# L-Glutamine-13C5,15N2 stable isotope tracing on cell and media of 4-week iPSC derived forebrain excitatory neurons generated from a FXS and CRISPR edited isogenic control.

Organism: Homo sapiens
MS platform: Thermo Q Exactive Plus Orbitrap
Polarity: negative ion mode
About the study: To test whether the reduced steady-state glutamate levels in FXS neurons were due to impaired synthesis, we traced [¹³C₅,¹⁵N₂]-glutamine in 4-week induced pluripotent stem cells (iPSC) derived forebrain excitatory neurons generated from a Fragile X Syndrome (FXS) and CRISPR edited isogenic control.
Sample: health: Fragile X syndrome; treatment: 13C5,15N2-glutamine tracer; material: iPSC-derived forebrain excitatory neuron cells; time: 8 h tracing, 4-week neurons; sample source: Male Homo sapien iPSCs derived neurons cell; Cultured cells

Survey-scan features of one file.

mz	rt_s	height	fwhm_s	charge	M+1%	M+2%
79.956	647	2.3e5	6	-	-	-
176.916	647	2.1e5	10	-	-	-
218.905	647	1.8e5	14	-	-	-
195.926	647	1.7e5	9	-	-	-
456.809	647	1.7e5	11	-	-	-
157.051	647	1.7e5	12	-	-	-
236.884	647	1.5e5	7	-	-	-
434.814	647	1.2e5	10	1	18	37
175.936	647	1.2e5	10	-	-	-
108.019	647	9.7e4	10	-	-	-
314.877	647	9.2e4	9	-	-	-
121.028	648	3.6e5	23	-	-	-
254.894	648	1.4e5	7	-	-	-
232.883	648	1.1e5	12	-	-	-
176.932	650	1.5e5	17	-	-	-
173.008	650	1.4e5	26	-	-	-
96.954	650	1.3e5	10	-	-	-
96.963	650	1.1e5	10	-	-	-
238.879	650	1.0e5	13	1	14	18
216.897	650	9.6e4	14	-	-	-
118.941	651	5.7e5	13	-	-	-
238.891	651	1.5e5	16	-	-	-
136.939	651	1.3e5	20	-	-	-
207.014	651	1.0e5	13	-	-	-
405.119	652	9.5e4	16	1	18	-
91.029	653	3.0e5	7	-	-	-
270.926	653	2.4e5	5	-	-	-
158.934	653	1.9e5	13	-	-	-
348.903	653	1.5e5	3	1	14	6
111.008	653	1.4e5	26	-	-	-
260.873	653	9.2e4	8	-	-	-
390.982	653	2.7e5	4	1	14	6
427.100	653	1.0e5	10	1	13	-
133.013	654	3.0e5	44	-	-	-
170.996	654	2.2e5	233	-	-	-
288.950	654	1.0e5	6	-	-	-
176.002	654	1.0e5	7	-	-	-
311.169	654	3.2e5	83	1	19	-
325.185	654	2.7e5	110	1	21	-
406.903	654	2.2e5	5	1	22	17
265.148	654	1.3e5	117	1	17	-
297.153	654	1.1e5	104	1	21	5
339.200	654	1.1e5	93	-	-	-
135.029	656	9.1e4	151	-	-	-
237.091	656	8.9e4	23	-	-	-
76.969	657	7.9e5	51	-	-	-
96.976	657	2.3e5	28	-	-	-
96.968	657	2.0e5	251	-	-	-
208.934	657	1.2e5	76	-	-	-
136.050	657	9.1e4	6	-	-	-
113.023	659	4.0e5	62	-	-	-
115.075	660	4.2e5	10	-	-	-
128.034	660	3.5e5	13	-	-	-
74.023	660	2.5e5	23	-	-	-
217.119	660	1.7e5	22	-	-	-
239.101	661	2.7e5	22	1	10	-
154.946	663	6.8e5	48	-	-	-
232.925	663	2.7e5	123	-	-	-
91.029	664	2.1e5	10	-	-	-
94.992	667	1.2e5	71	-	-	-
115.075	670	4.2e5	9	-	-	-
83.024	672	4.4e5	6	-	-	-
74.992	672	2.3e5	25	-	-	-
80.964	673	3.9e5	35	-	-	-
154.965	676	2.5e5	12	-	-	-
83.024	679	4.7e5	9	-	-	-
75.007	679	3.8e5	42	-	-	-
91.029	679	2.6e5	15	-	-	-
145.051	679	2.3e5	12	-	-	-
91.021	680	2.7e5	25	-	-	-
136.050	680	1.4e5	9	-	-	-
157.051	680	1.1e5	12	-	-	-
74.992	682	2.3e5	10	-	-	-
156.942	685	9.8e4	91	-	-	-
83.024	686	3.9e5	33	-	-	-
136.050	686	1.1e5	4	-	-	-
96.976	688	2.3e5	25	-	-	-
140.965	692	1.1e5	89	-	-	-
115.075	693	4.5e5	10	-	-	-
74.992	693	2.4e5	28	-	-	-
90.970	693	2.3e5	71	-	-	-
131.081	695	1.7e5	20	-	-	-
80.964	696	3.6e5	15	-	-	-
128.034	698	3.5e5	12	-	-	-
75.007	699	3.3e5	23	-	-	-
74.023	699	2.7e5	29	-	-	-
107.035	704	1.6e5	7	-	-	-
237.871	705	4.8e5	36	-	-	-
115.075	705	4.7e5	9	-	-	-
234.872	705	4.2e5	38	-	-	-
239.871	705	3.0e5	33	-	-	-
91.021	705	2.6e5	17	-	-	-
162.893	705	9.8e4	39	-	-	-
80.964	707	3.5e5	12	-	-	-
240.871	708	7.0e5	38	-	-	-
238.870	708	5.2e5	38	-	-	-
242.873	708	2.9e5	35	-	-	-
318.849	708	1.2e5	32	-	-	-
315.849	708	9.1e4	35	-	-	-
236.870	709	2.7e5	38	-	-	-
74.023	711	2.6e5	9	-	-	-
96.976	711	2.4e5	17	-	-	-
122.966	711	1.1e5	96	-	-	-
113.023	714	3.5e5	10	-	-	-
73.028	715	1.8e5	10	-	-	-
246.930	716	1.1e5	80	-	-	-
128.034	717	3.5e5	20	-	-	-
162.959	717	3.3e5	90	-	-	-
180.957	718	2.3e5	83	-	-	-
121.028	720	3.6e5	84	-	-	-
107.035	723	2.0e5	9	-	-	-
75.007	724	3.4e5	17	-	-	-
170.942	727	1.0e5	12	-	-	-
91.021	728	2.5e5	22	-	-	-
228.932	730	1.7e5	84	-	-	-
115.075	731	4.7e5	6	-	-	-
91.029	731	1.5e5	7	-	-	-
166.053	733	4.6e5	58	-	-	-
113.023	734	3.5e5	12	1	8	-
159.113	734	1.5e5	27	-	-	-
249.145	734	1.8e5	22	-	-	-
211.106	737	1.1e5	20	-	-	-
285.123	738	1.2e5	22	-	-	-
209.009	743	1.3e5	16	-	-	-
395.251	747	3.5e5	14	1	20	2
107.035	749	8.1e5	7	-	-	-
83.024	749	5.0e5	61	-	-	-
132.056	749	4.3e5	7	-	-	-
93.033	749	4.1e5	94	-	-	-
128.034	749	3.8e5	23	-	-	-
122.035	749	2.4e5	7	-	-	-
136.051	749	2.2e5	7	-	-	-
120.056	749	2.2e5	9	-	-	-
148.051	749	2.2e5	7	-	-	-
134.035	749	2.0e5	7	-	-	-
121.051	749	2.0e5	7	-	-	-
157.051	749	1.8e5	7	-	-	-
130.040	749	1.8e5	6	-	-	-
133.051	749	1.7e5	7	-	-	-
92.024	749	1.7e5	7	-	-	-
90.008	749	1.6e5	9	-	-	-
221.154	749	1.6e5	107	-	-	-
171.067	749	1.6e5	7	-	-	-
107.024	749	1.4e5	6	-	-	-
175.062	749	1.3e5	7	-	-	-
147.067	749	1.2e5	6	-	-	-
162.066	749	1.1e5	7	-	-	-
110.035	749	1.1e5	7	-	-	-
108.019	749	1.0e5	6	-	-	-
219.066	749	1.0e5	26	-	-	-
189.077	749	9.8e4	7	-	-	-
93.008	749	9.0e4	6	-	-	-
186.078	749	8.7e4	6	-	-	-
115.075	750	5.3e5	29	-	-	-
91.029	750	3.6e5	9	-	-	-
129.055	750	3.5e5	135	-	-	-
145.051	750	3.1e5	7	-	-	-
91.021	750	3.1e5	52	-	-	-
203.088	750	2.5e5	29	-	-	-
118.040	750	2.1e5	9	-	-	-
105.045	750	2.1e5	9	-	-	-
145.091	750	1.9e5	9	-	-	-
159.067	750	1.5e5	9	-	-	-
150.066	750	1.4e5	9	-	-	-
202.073	750	8.8e4	6	-	-	-
314.190	750	1.4e5	25	-	-	-
319.064	751	7.6e5	23	-	-	-
185.090	751	6.2e5	22	1	8	-
74.023	751	2.7e5	39	-	-	-
331.184	751	1.9e5	18	1	22	19
325.162	751	1.9e5	19	1	15	-
294.179	751	1.7e5	87	1	12	-
371.177	751	1.2e5	18	-	-	-
251.063	751	9.6e4	22	-	-	-
154.061	753	8.7e5	64	-	-	-
152.072	753	2.2e5	69	-	-	-
191.019	753	1.4e5	77	-	-	-
419.151	753	9.6e4	17	-	-	-
265.057	753	8.8e4	23	-	-	-
237.124	753	5.2e5	111	-	-	-
230.076	753	1.2e5	27	1	3	-
151.117	754	1.9e5	17	-	-	-
353.179	754	1.9e5	13	1	12	-
291.055	754	1.9e5	27	-	-	-
321.167	754	1.1e5	16	1	15	-
411.199	754	9.0e4	22	1	20	-
293.176	756	8.5e5	125	-	-	-
169.097	756	4.4e5	65	-	-	-
126.055	756	4.2e5	13	-	-	-
146.094	756	2.2e5	17	-	-	-
236.105	756	1.1e5	81	-	-	-
124.039	757	2.7e5	188	-	-	-
100.932	757	1.3e5	14	-	-	-
117.927	759	2.8e5	19	-	-	-
243.081	759	1.8e5	27	-	-	-
114.933	759	1.2e5	16	-	-	-
115.920	759	1.1e5	13	-	-	-
195.905	760	2.8e5	20	-	-	-
96.976	760	2.6e5	66	-	-	-
272.884	760	2.5e5	14	-	-	-
